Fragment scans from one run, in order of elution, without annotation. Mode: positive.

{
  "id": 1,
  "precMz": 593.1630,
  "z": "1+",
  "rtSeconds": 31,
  "mz_array": [84.0351, 84.0816, 120.0815, 127.1244, 161.0224, 166.0885, 218.0603, 234.0400, 266.0634, 299.0598, 350.0896],
  "intensity_array": [4, 18, 10, 6, 6, 9, 5, 9, 100, 26, 5]
}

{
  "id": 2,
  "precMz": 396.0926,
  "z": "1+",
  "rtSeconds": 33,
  "mz_array": [98.9764, 110.9765, 116.9872, 128.9874, 138.0564, 140.0699, 146.9981, 147.0461, 147.0605, 150.0564, 154.0757, 160.0391, 161.0229, 161.1342, 166.0518, 170.9981, 185.0421, 186.0475, 193.0635, 203.0537, 203.0709, 219.0179, 220.0239, 224.0261, 231.0476, 232.0513, 237.0281, 258.0595, 265.0858, 266.0377, 268.0823, 275.9962, 302.0374, 368.0724, 374.0400, 396.0919],
  "intensity_array": [6, 3, 4, 4, 4, 3, 2, 3, 4, 3, 4, 4, 3, 2, 3, 1, 20, 1, 3, 5, 2, 20, 1, 2, 100, 10, 26, 1, 3, 3, 3, 4, 3, 4, 1, 73]
}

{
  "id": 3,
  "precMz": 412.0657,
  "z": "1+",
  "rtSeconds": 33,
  "mz_array": [85.0291, 97.0294, 98.9762, 116.9867, 127.0399, 128.9872, 140.0699, 147.0778, 148.0405, 150.0567, 158.9993, 166.0513, 219.0180, 221.9876, 222.0100, 234.9904, 237.0281, 239.9984, 240.0216, 250.1221, 263.9988, 275.1143, 275.9723, 276.0004, 278.0398, 282.0082, 284.0128, 294.0075, 306.0072, 318.0051, 366.0345, 384.0612, 385.0675, 386.0473, 396.0666, 412.0637],
  "intensity_array": [6, 7, 19, 7, 7, 7, 11, 6, 8, 10, 7, 8, 58, 26, 7, 34, 67, 33, 23, 8, 19, 8, 7, 27, 6, 6, 8, 11, 8, 36, 24, 67, 10, 22, 8, 100]
}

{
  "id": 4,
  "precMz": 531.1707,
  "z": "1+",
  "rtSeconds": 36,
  "mz_array": [94.0265, 112.0369, 160.0372, 188.0321, 204.0364, 204.0632, 205.0700, 229.0586, 259.0429, 259.0687, 260.0722, 277.0375, 277.0511, 277.0791, 278.0822],
  "intensity_array": [5, 19, 4, 10, 2, 64, 7, 8, 3, 43, 6, 4, 5, 100, 15]
}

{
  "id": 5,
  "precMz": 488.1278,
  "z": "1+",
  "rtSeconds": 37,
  "mz_array": [94.0265, 112.0369, 138.0565, 139.0406, 160.0389, 161.0227, 164.0184, 164.0366, 166.0523, 188.0317, 189.0377, 204.0632, 205.0663, 229.0615, 234.0396, 247.0731, 259.0689, 260.0730, 277.0508, 277.0791, 278.0815, 420.2372],
  "intensity_array": [7, 27, 1, 4, 3, 1, 1, 1, 4, 12, 1, 100, 11, 5, 1, 3, 30, 6, 3, 74, 11, 1]
}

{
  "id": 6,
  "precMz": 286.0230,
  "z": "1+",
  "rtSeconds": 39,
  "mz_array": [81.0345, 84.9599, 88.9912, 116.0707, 130.9820, 155.0015, 157.0175, 158.9968, 161.0143, 164.0345, 168.9810, 173.0123, 174.0178, 175.0278, 182.9991, 186.9914, 191.0231, 196.0095, 201.0071, 205.0022, 211.1108, 219.0178, 220.0247, 226.9859, 237.0280, 240.0222, 244.9735, 244.9969, 246.0010, 248.9923, 250.9704, 262.9676, 263.0073, 264.0110, 268.0131, 281.0175],
  "intensity_array": [4, 4, 4, 6, 8, 19, 4, 5, 3, 4, 5, 31, 3, 10, 8, 23, 4, 3, 23, 13, 3, 43, 4, 8, 13, 3, 4, 68, 7, 3, 3, 3, 100, 9, 5, 4]
}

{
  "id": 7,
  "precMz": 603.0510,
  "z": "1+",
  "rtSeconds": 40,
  "mz_array": [88.9918, 155.0017, 157.0176, 161.0142, 166.0518, 173.0123, 175.0282, 182.9969, 186.9916, 191.0253, 201.0071, 202.0138, 205.0049, 214.0448, 219.0178, 220.0245, 226.9865, 237.0284, 244.9737, 244.9968, 246.0040, 263.0073, 264.0148, 281.0224, 281.1216, 281.1491, 282.1574, 307.0471, 327.0438, 353.0240, 371.0292, 397.0152, 401.0096, 415.0185, 416.0232, 433.0278],
  "intensity_array": [3, 8, 6, 3, 3, 12, 16, 6, 13, 3, 44, 4, 6, 3, 66, 6, 9, 14, 4, 64, 5, 100, 9, 4, 2, 34, 4, 12, 4, 2, 9, 5, 4, 39, 6, 6]
}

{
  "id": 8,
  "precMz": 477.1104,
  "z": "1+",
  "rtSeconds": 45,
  "mz_array": [86.0970, 133.0624, 137.0244, 140.0701, 141.0600, 161.0210, 162.0260, 193.0500, 224.7543, 234.0398, 254.0225, 294.0758, 298.0720, 326.0685, 330.1000, 331.0855, 332.0871, 340.0789, 341.0899, 404.0463, 404.0957, 405.0989, 407.8424],
  "intensity_array": [2, 11, 2, 4, 2, 53, 2, 4, 2, 3, 2, 2, 2, 3, 10, 29, 8, 14, 2, 4, 100, 25, 2]
}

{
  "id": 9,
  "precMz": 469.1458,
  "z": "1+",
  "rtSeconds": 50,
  "mz_array": [75.0450, 110.0612, 127.0406, 138.0551, 139.0397, 152.0727, 161.0210, 166.0499, 168.0677, 196.0606, 197.0669, 203.0729, 208.0610, 224.0591, 230.0847, 234.0381, 238.0711, 243.0803, 258.0760, 259.0446, 259.0731, 259.1192, 271.0708, 276.0906, 286.0756, 290.1065, 299.0659, 303.1019, 305.0829, 314.0686, 327.0610, 331.0978, 341.0838, 359.0884, 387.0906, 405.1005],
  "intensity_array": [11, 11, 11, 47, 8, 20, 25, 69, 11, 100, 10, 12, 22, 28, 13, 21, 51, 13, 28, 13, 43, 16, 27, 11, 12, 11, 18, 10, 31, 9, 26, 12, 10, 30, 19, 12]
}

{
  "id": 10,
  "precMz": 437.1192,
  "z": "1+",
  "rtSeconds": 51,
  "mz_array": [110.0613, 123.0450, 138.0567, 139.0405, 150.0552, 152.0709, 166.0500, 167.0553, 175.0781, 203.0732, 208.0604, 215.0597, 216.0660, 227.1277, 230.0811, 231.0678, 244.0633, 246.0781, 248.0930, 252.9691, 258.0756, 259.0851, 262.1120, 276.0902, 285.0917, 286.0753, 290.1025, 300.0903, 302.1041, 303.1006, 313.0870, 314.0704, 317.0829, 318.0988, 328.0863, 405.0985],
  "intensity_array": [17, 7, 43, 6, 33, 34, 100, 14, 15, 22, 31, 6, 24, 7, 26, 7, 14, 6, 7, 7, 73, 20, 15, 25, 7, 17, 35, 13, 6, 7, 12, 22, 13, 23, 13, 13]
}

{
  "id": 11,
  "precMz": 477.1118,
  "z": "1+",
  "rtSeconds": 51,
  "mz_array": [87.0562, 96.0279, 127.0404, 133.0623, 139.0406, 151.0404, 161.0212, 162.0256, 162.0540, 178.0498, 192.0654, 193.0500, 215.9518, 234.0413, 266.0667, 294.0770, 317.1236, 326.0700, 330.1007, 331.0849, 332.0858, 340.0787, 341.0880, 368.0821, 386.0899, 403.1188, 404.0952, 405.0981, 441.0942, 477.1157],
  "intensity_array": [3, 2, 3, 6, 3, 3, 72, 4, 4, 5, 5, 11, 3, 13, 6, 4, 4, 3, 16, 34, 6, 20, 5, 4, 12, 4, 100, 23, 3, 6]
}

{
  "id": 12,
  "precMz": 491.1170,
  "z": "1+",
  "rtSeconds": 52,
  "mz_array": [84.0816, 87.0564, 109.0295, 129.1025, 129.1398, 129.8427, 133.0629, 139.0407, 155.1204, 161.0211, 168.0315, 168.0679, 185.0442, 192.0658, 227.0771, 242.0142, 247.0781, 251.0740, 263.0931, 265.0885, 298.3195, 329.0888, 330.0979, 339.0730, 351.2341, 418.1106, 419.1227, 464.2641, 473.1140, 474.1181, 491.1158],
  "intensity_array": [2, 2, 3, 1, 2, 2, 8, 2, 1, 14, 3, 8, 2, 2, 2, 2, 3, 3, 2, 3, 2, 3, 2, 2, 2, 34, 7, 2, 9, 2, 100]
}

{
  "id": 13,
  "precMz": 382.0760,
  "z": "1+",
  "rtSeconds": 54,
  "mz_array": [96.0189, 110.0611, 111.0453, 138.0551, 139.0408, 140.0694, 152.0726, 161.0227, 166.0517, 171.0645, 185.0422, 186.0474, 203.0552, 203.0731, 213.0260, 215.1419, 220.0749, 225.0377, 230.0466, 230.0851, 231.0480, 232.0546, 244.0625, 248.0704, 249.0771, 257.1038, 258.0802, 259.0616, 263.0914, 264.0966, 276.0912, 290.1064, 291.0909, 292.0947, 365.0760, 382.0756],
  "intensity_array": [3, 12, 4, 47, 35, 3, 5, 3, 18, 6, 100, 5, 31, 20, 6, 5, 8, 4, 3, 3, 31, 3, 5, 6, 6, 12, 5, 9, 58, 5, 5, 3, 38, 5, 5, 40]
}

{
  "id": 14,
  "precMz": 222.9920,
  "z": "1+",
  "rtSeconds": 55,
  "mz_array": [84.9598, 91.0551, 93.0699, 102.9704, 113.9638, 119.0491, 120.0822, 120.9824, 121.0662, 131.9760, 132.9604, 135.0439, 136.0406, 137.9654, 141.9602, 155.9748, 156.9828, 159.9477, 159.9711, 163.0392, 165.0545, 166.0876, 167.0037, 174.9948, 176.9829, 177.9565, 178.1253, 184.0065, 185.0127, 196.0606, 198.9918, 199.9971, 200.9723, 207.0315, 215.0231, 222.9925],
  "intensity_array": [100, 15, 19, 26, 20, 41, 12, 14, 10, 11, 12, 17, 6, 5, 16, 70, 18, 5, 14, 19, 27, 5, 10, 5, 11, 40, 39, 10, 18, 23, 17, 18, 60, 5, 19, 18]
}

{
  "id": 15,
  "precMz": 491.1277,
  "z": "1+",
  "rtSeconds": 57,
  "mz_array": [110.0611, 155.1199, 160.0382, 161.0211, 162.0550, 163.0413, 168.0316, 168.0681, 183.8663, 185.0442, 192.0658, 251.0730, 262.7302, 265.0900, 298.0710, 329.0894, 330.0941, 340.0853, 344.9176, 353.0893, 354.0953, 385.1050, 386.0911, 403.1191, 418.0590, 418.1113, 419.1153, 450.2462, 464.2629, 491.1251],
  "intensity_array": [4, 2, 4, 34, 2, 2, 12, 12, 2, 3, 10, 5, 2, 8, 2, 11, 23, 4, 2, 11, 2, 2, 4, 3, 4, 100, 17, 2, 9, 15]
}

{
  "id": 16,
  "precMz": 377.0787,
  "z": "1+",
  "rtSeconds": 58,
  "mz_array": [85.0292, 86.0971, 98.9753, 112.9923, 116.9871, 127.0403, 131.0032, 140.0482, 147.0442, 149.0140, 152.0364, 155.0727, 156.1040, 158.9967, 163.0392, 169.0282, 173.0148, 177.0095, 180.0292, 181.0347, 185.0236, 189.0456, 191.0258, 198.0426, 199.0632, 201.0092, 215.0529, 219.0179, 233.0304, 237.0278, 291.0746, 292.0822, 309.0853, 310.0933, 333.0863, 351.1043],
  "intensity_array": [12, 5, 23, 12, 7, 11, 13, 12, 26, 6, 11, 19, 17, 45, 33, 12, 33, 26, 100, 12, 16, 6, 13, 16, 21, 5, 39, 29, 24, 27, 56, 6, 89, 12, 20, 13]
}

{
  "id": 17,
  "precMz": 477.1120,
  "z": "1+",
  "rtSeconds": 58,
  "mz_array": [104.1236, 140.0689, 151.0404, 160.0381, 161.0233, 234.0397, 266.0635, 267.0693, 330.0990, 331.0845, 340.0860, 341.0874, 403.1163, 404.0945, 405.1052, 441.0956, 442.1015, 477.1174],
  "intensity_array": [3, 4, 3, 5, 37, 7, 100, 12, 7, 13, 16, 6, 4, 41, 5, 5, 5, 5]
}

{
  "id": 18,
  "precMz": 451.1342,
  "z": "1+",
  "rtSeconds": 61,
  "mz_array": [75.0448, 120.1018, 124.0195, 127.0402, 136.0407, 138.0563, 139.0402, 140.0683, 147.0456, 152.0723, 163.0407, 166.0502, 194.1698, 196.0634, 203.0725, 215.1439, 222.9943, 224.0580, 230.0844, 238.0748, 243.0789, 258.0793, 271.0745, 272.0572, 276.0887, 285.0904, 290.1061, 299.0702, 300.0863, 313.0857, 314.0667, 318.1021, 321.3347, 327.0667, 387.0843],
  "intensity_array": [7, 5, 6, 9, 8, 14, 9, 100, 12, 28, 9, 61, 6, 39, 7, 7, 8, 11, 27, 24, 7, 41, 14, 7, 9, 13, 10, 7, 7, 9, 11, 11, 8, 28, 8]
}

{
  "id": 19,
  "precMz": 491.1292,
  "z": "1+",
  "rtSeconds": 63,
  "mz_array": [98.0973, 109.1333, 155.1196, 160.0389, 161.0211, 161.1334, 162.0542, 163.0407, 188.0729, 192.0658, 214.1954, 251.0733, 265.0901, 266.0673, 298.0707, 312.0881, 313.0728, 329.0835, 330.0941, 331.1010, 340.0797, 341.0841, 347.1382, 349.3093, 361.1840, 368.0781, 386.0929, 387.1005, 403.1163, 417.1335, 418.1109, 419.1155, 455.1140, 460.3332, 464.2539, 491.1292],
  "intensity_array": [2, 2, 4, 11, 39, 2, 3, 4, 3, 10, 2, 8, 11, 4, 8, 3, 3, 19, 35, 5, 24, 2, 2, 2, 2, 4, 8, 3, 9, 4, 100, 18, 4, 2, 16, 27]
}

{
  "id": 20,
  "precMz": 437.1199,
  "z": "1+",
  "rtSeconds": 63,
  "mz_array": [95.0500, 110.0611, 111.0450, 122.0609, 123.0452, 138.0550, 139.0408, 149.0254, 152.0728, 163.0391, 166.0500, 167.0530, 175.0773, 194.0476, 196.0619, 203.0732, 208.0636, 216.0690, 226.0737, 230.0848, 237.0107, 244.0629, 255.0208, 258.0760, 271.0731, 273.0311, 276.0862, 277.0934, 286.0739, 290.1045, 299.0703, 313.0862, 314.0675, 331.0993, 393.0565, 429.0768],
  "intensity_array": [3, 11, 4, 4, 3, 45, 20, 10, 7, 31, 100, 12, 7, 3, 2, 11, 8, 7, 3, 7, 3, 6, 3, 17, 3, 3, 16, 2, 3, 3, 2, 3, 3, 3, 2, 3]
}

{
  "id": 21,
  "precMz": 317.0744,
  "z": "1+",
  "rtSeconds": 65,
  "mz_array": [85.0293, 86.0971, 108.0989, 113.9361, 116.0716, 130.0670, 137.0248, 152.0319, 159.0786, 160.0389, 188.0333, 201.1246, 235.0250, 244.0614, 249.0637, 254.0001, 289.0844, 299.0674],
  "intensity_array": [5, 13, 6, 7, 7, 6, 8, 100, 9, 32, 8, 8, 6, 11, 12, 7, 28, 36]
}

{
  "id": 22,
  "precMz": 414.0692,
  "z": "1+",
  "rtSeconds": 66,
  "mz_array": [83.9670, 98.9761, 116.9866, 140.0695, 143.0033, 158.9980, 161.0138, 166.0191, 184.0298, 188.0717, 194.0151, 201.0090, 212.0270, 219.0176, 224.0230, 225.0297, 237.0283, 242.0113, 242.0335, 243.0181, 243.0409, 261.0307, 301.9469, 310.0631, 328.0729, 363.0243, 368.0656, 369.0690, 386.0757, 387.0756],
  "intensity_array": [4, 19, 6, 18, 6, 7, 10, 5, 5, 7, 19, 8, 6, 64, 55, 8, 57, 10, 94, 9, 7, 16, 6, 10, 6, 6, 100, 24, 79, 6]
}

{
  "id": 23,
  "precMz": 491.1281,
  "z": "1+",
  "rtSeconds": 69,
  "mz_array": [84.0815, 98.0980, 110.0724, 112.1126, 155.1186, 160.0386, 161.0224, 163.0410, 203.2155, 248.0562, 251.0746, 265.0894, 294.0789, 312.0867, 330.0986, 330.1326, 340.0794, 341.0881, 368.0769, 386.0885, 387.0963, 400.1030, 417.1347, 418.1113, 419.1218, 441.0948, 450.2460, 464.2649],
  "intensity_array": [5, 5, 4, 5, 14, 10, 6, 6, 4, 5, 21, 26, 8, 6, 17, 7, 100, 19, 9, 17, 5, 5, 19, 88, 21, 7, 7, 21]
}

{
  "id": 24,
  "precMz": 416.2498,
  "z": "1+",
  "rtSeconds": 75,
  "mz_array": [89.0608, 103.0765, 122.0281, 124.0240, 147.0796, 209.1386, 210.1436, 407.8836, 416.2538],
  "intensity_array": [6, 29, 13, 8, 7, 100, 7, 7, 12]
}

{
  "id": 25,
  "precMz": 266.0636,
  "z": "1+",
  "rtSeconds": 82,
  "mz_array": [81.0709, 84.9606, 98.9762, 106.1370, 135.0434, 136.0634, 147.0441, 148.0491, 158.9980, 161.8944, 166.0500, 175.0290, 179.0316, 188.0346, 190.0502, 193.0018, 204.1022, 205.1086, 210.9247, 215.9489, 220.9096, 233.1673, 234.0408, 237.9103, 240.0207, 244.0409, 244.8876, 248.0557, 266.0626],
  "intensity_array": [2, 9, 2, 2, 6, 8, 48, 3, 2, 2, 19, 3, 32, 2, 6, 2, 100, 15, 2, 2, 6, 3, 8, 2, 2, 2, 4, 2, 50]
}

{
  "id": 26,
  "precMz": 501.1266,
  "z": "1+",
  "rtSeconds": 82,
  "mz_array": [76.0225, 76.0401, 86.0066, 94.8957, 104.0166, 110.0611, 116.0174, 130.0504, 138.0548, 140.0682, 141.0729, 143.0275, 144.0135, 162.0241, 166.0524, 171.0242, 177.0347, 179.0499, 189.0329, 190.0367, 207.0464, 217.0611, 249.0905, 261.0573, 266.1172, 269.0606, 289.0122, 291.2962, 371.7081, 391.9828, 410.4696],
  "intensity_array": [17, 4, 7, 2, 24, 4, 5, 5, 22, 80, 4, 40, 3, 15, 16, 6, 3, 6, 100, 5, 5, 40, 11, 16, 14, 4, 3, 3, 3, 3, 3]
}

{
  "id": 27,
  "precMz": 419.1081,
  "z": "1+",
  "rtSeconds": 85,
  "mz_array": [86.0971, 112.1133, 129.1401, 130.0875, 140.0697, 144.0826, 147.0460, 166.0521, 201.1627, 204.1048, 219.0809, 230.0840, 243.0798, 258.0798, 271.0750, 275.1805, 275.2478, 285.0889, 303.1009, 331.1003, 359.0896],
  "intensity_array": [15, 73, 73, 35, 73, 70, 100, 70, 61, 15, 19, 23, 22, 32, 17, 23, 28, 20, 24, 18, 26]
}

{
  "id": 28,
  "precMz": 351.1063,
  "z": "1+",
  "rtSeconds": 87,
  "mz_array": [84.0815, 84.9604, 90.9776, 111.0453, 120.0822, 139.0390, 140.0435, 144.0830, 177.0561, 184.9729, 188.0344, 189.0368, 193.9010, 203.0719, 230.1414, 231.0675, 249.0790, 297.8509, 299.0587, 351.1054],
  "intensity_array": [2, 2, 6, 2, 1, 11, 1, 1, 2, 1, 2, 2, 1, 1, 2, 2, 4, 1, 5, 100]
}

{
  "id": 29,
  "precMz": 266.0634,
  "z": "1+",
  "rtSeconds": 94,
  "mz_array": [84.9597, 85.0288, 86.0967, 95.0864, 102.9711, 107.0865, 120.0821, 121.0849, 123.0459, 127.0399, 135.0416, 136.0631, 136.1126, 138.8376, 147.0460, 163.0413, 166.0521, 178.0519, 179.0315, 180.0368, 190.0504, 191.0715, 192.0668, 193.1366, 210.9236, 219.0682, 220.9080, 233.1679, 234.0405, 237.9102, 240.0212, 244.0415, 244.8873, 249.0611, 266.0631],
  "intensity_array": [24, 3, 3, 2, 3, 2, 25, 3, 2, 3, 28, 10, 4, 3, 3, 2, 13, 4, 78, 4, 11, 8, 2, 2, 2, 3, 4, 11, 9, 2, 5, 3, 2, 2, 100]
}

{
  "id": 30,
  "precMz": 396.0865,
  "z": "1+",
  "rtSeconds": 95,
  "mz_array": [85.0291, 108.0443, 127.0396, 128.0178, 135.1181, 136.0393, 137.0436, 140.0164, 140.0681, 147.0067, 147.1170, 154.0514, 155.0581, 156.0126, 158.0275, 166.0506, 175.0765, 182.0285, 186.0219, 187.0287, 193.0605, 202.0891, 203.0729, 209.0578, 210.0218, 211.0280, 211.0714, 229.0642, 241.0300, 243.0462, 260.0829, 275.0473, 276.0569, 293.0620, 303.0486, 396.0883],
  "intensity_array": [2, 20, 2, 3, 2, 75, 4, 12, 62, 9, 2, 2, 2, 6, 13, 2, 2, 5, 100, 10, 13, 2, 9, 9, 25, 3, 17, 10, 6, 6, 8, 12, 3, 2, 7, 13]
}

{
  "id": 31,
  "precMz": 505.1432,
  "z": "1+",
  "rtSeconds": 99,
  "mz_array": [83.0112, 91.9289, 138.0562, 140.0693, 148.0400, 160.0368, 164.0353, 166.0512, 178.9667, 192.0663, 196.0132, 248.0550, 282.0769, 294.0782, 297.0886, 298.0701, 312.0890, 329.1158, 340.0801, 341.0884, 357.2313, 367.0956, 372.0644, 385.1076, 386.1084, 417.1268, 418.1283, 455.1062, 473.1256, 505.1429],
  "intensity_array": [3, 3, 3, 5, 4, 55, 3, 10, 3, 12, 3, 5, 6, 3, 6, 3, 4, 15, 34, 6, 3, 18, 3, 30, 7, 100, 20, 32, 6, 45]
}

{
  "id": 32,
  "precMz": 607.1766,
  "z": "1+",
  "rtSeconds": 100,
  "mz_array": [140.0685, 185.0443, 188.0319, 248.0544, 280.0511, 280.0786, 281.0865, 287.0580, 299.0584, 315.0490, 316.0555, 343.0441, 350.0436, 350.0847, 351.0879, 352.0951],
  "intensity_array": [6, 4, 9, 2, 2, 27, 4, 1, 2, 12, 1, 7, 4, 100, 18, 1]
}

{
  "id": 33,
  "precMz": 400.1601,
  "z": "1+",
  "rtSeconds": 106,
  "mz_array": [81.0703, 84.0818, 86.0974, 102.0919, 111.0449, 117.0348, 123.1169, 130.0663, 135.0442, 140.0719, 145.0284, 145.0516, 146.0332, 147.0454, 162.0785, 163.0390, 164.0423, 171.0308, 176.0706, 177.0547, 196.0629, 202.1073, 213.0101, 222.0762, 228.1263, 255.0216, 273.0298, 384.1003],
  "intensity_array": [4, 3, 2, 1, 1, 4, 15, 2, 4, 1, 16, 11, 1, 2, 3, 100, 11, 2, 16, 27, 1, 65, 2, 16, 2, 3, 2, 2]
}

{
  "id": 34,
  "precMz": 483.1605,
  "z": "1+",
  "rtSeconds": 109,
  "mz_array": [84.9598, 110.0613, 137.0233, 138.0550, 152.0727, 166.0499, 175.0779, 194.0473, 195.0119, 196.0603, 203.0733, 208.0644, 210.0081, 224.0556, 230.0813, 238.0711, 258.0759, 259.0798, 271.0751, 272.0959, 275.1066, 276.0903, 285.0884, 286.0745, 290.1018, 291.1067, 299.0706, 300.0864, 313.0811, 314.0713, 328.0862, 331.0984, 346.0973, 359.0937, 363.1197, 419.1075],
  "intensity_array": [42, 17, 40, 85, 9, 68, 10, 11, 14, 39, 22, 10, 15, 20, 42, 20, 100, 20, 12, 10, 10, 12, 14, 11, 54, 13, 11, 18, 19, 12, 12, 18, 14, 11, 18, 16]
}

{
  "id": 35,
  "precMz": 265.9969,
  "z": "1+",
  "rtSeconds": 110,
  "mz_array": [84.9598, 85.9638, 86.0971, 95.0864, 102.0921, 102.9702, 120.9810, 123.1178, 136.0617, 163.0399, 166.0517, 170.0194, 177.0574, 188.0327, 200.0315, 209.0804, 210.0109, 216.0249, 220.9083, 224.0166, 225.9776, 226.0091, 227.0149, 234.1388, 238.0031, 244.0195, 247.9904, 248.0571, 248.9928, 265.9968],
  "intensity_array": [83, 1, 1, 1, 1, 15, 7, 1, 11, 2, 3, 7, 3, 3, 2, 1, 3, 9, 1, 4, 3, 100, 3, 3, 2, 30, 12, 2, 1, 23]
}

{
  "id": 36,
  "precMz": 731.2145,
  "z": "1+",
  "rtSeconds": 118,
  "mz_array": [85.0285, 150.0549, 166.0498, 167.0535, 178.0498, 179.0532, 194.0447, 195.0482, 196.0603, 197.0637, 212.0552],
  "intensity_array": [1, 10, 17, 2, 100, 10, 20, 2, 27, 3, 7]
}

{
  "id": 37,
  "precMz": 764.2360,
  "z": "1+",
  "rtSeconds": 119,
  "mz_array": [85.0285, 95.0490, 97.0283, 110.0600, 122.0600, 123.0440, 127.0389, 138.0549, 145.0493, 166.0499, 167.0533, 194.0447, 195.0482, 212.0553, 213.0586, 254.0335, 270.0283, 294.0280, 312.0378, 447.3463],
  "intensity_array": [5, 2, 2, 3, 2, 3, 2, 5, 2, 89, 8, 100, 11, 69, 7, 1, 1, 2, 1, 1]
}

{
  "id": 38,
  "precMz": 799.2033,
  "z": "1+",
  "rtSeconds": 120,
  "mz_array": [95.0102, 96.0183, 97.0258, 113.0209, 125.0208, 141.0522, 157.0470, 166.0499, 169.0471, 185.0420, 186.0455, 190.0475, 191.0552, 192.0590, 202.0478, 203.0525, 204.0561, 209.9853, 217.0347, 218.0423, 231.0474, 232.0507, 239.9957, 246.0372, 249.9798, 266.9816, 291.9890, 375.0272, 396.0900, 397.0933, 409.0977, 426.1005, 427.1036, 428.1069, 477.0719, 495.0826],
  "intensity_array": [1, 1, 1, 1, 1, 1, 1, 3, 3, 84, 6, 2, 15, 1, 1, 18, 1, 3, 1, 3, 49, 5, 2, 2, 1, 3, 2, 1, 14, 3, 3, 100, 21, 3, 1, 3]
}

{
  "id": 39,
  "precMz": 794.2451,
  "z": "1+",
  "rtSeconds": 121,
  "mz_array": [85.0285, 97.0284, 123.0439, 127.0389, 137.0471, 138.0552, 153.0544, 164.0343, 166.0499, 167.0534, 168.0655, 179.0575, 181.0368, 182.0404, 194.0448, 195.0487, 196.0603, 197.0638, 212.0552, 213.0590, 224.0553, 225.0592, 242.0658, 243.0689, 447.3466],
  "intensity_array": [4, 2, 2, 1, 3, 1, 5, 2, 19, 1, 2, 1, 11, 1, 20, 2, 61, 6, 11, 1, 100, 13, 53, 6, 2]
}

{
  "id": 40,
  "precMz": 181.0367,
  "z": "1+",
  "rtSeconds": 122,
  "mz_array": [80.0131, 95.0127, 113.9637, 117.0335, 124.0393, 128.0058, 131.9742, 134.0236, 135.0439, 137.0115, 137.0472, 138.0552, 140.0468, 140.0707, 141.0078, 141.9589, 142.0335, 145.0282, 146.0168, 149.0209, 150.0547, 151.0263, 152.0708, 153.0547, 155.0223, 159.9694, 162.0547, 163.0389, 164.0328, 164.0426, 165.0395, 166.0135, 166.0499, 167.0170, 170.0291, 181.0369],
  "intensity_array": [3, 6, 12, 2, 1, 2, 5, 1, 5, 14, 3, 2, 3, 2, 2, 2, 2, 5, 16, 2, 2, 2, 2, 3, 1, 2, 2, 28, 1, 3, 3, 75, 5, 8, 1, 100]
}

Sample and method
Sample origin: Zea mays with Bacillus subtilis
Acquired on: Q-Exactive
Preparation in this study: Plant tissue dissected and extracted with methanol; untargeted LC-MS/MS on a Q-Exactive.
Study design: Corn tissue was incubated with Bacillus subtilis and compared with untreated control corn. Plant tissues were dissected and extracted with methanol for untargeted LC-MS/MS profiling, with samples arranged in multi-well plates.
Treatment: Bacillus subtilis inoculation
Material: corn plant tissue
Extract: methanol
Dataset: Corn-Bacillus Interaction V
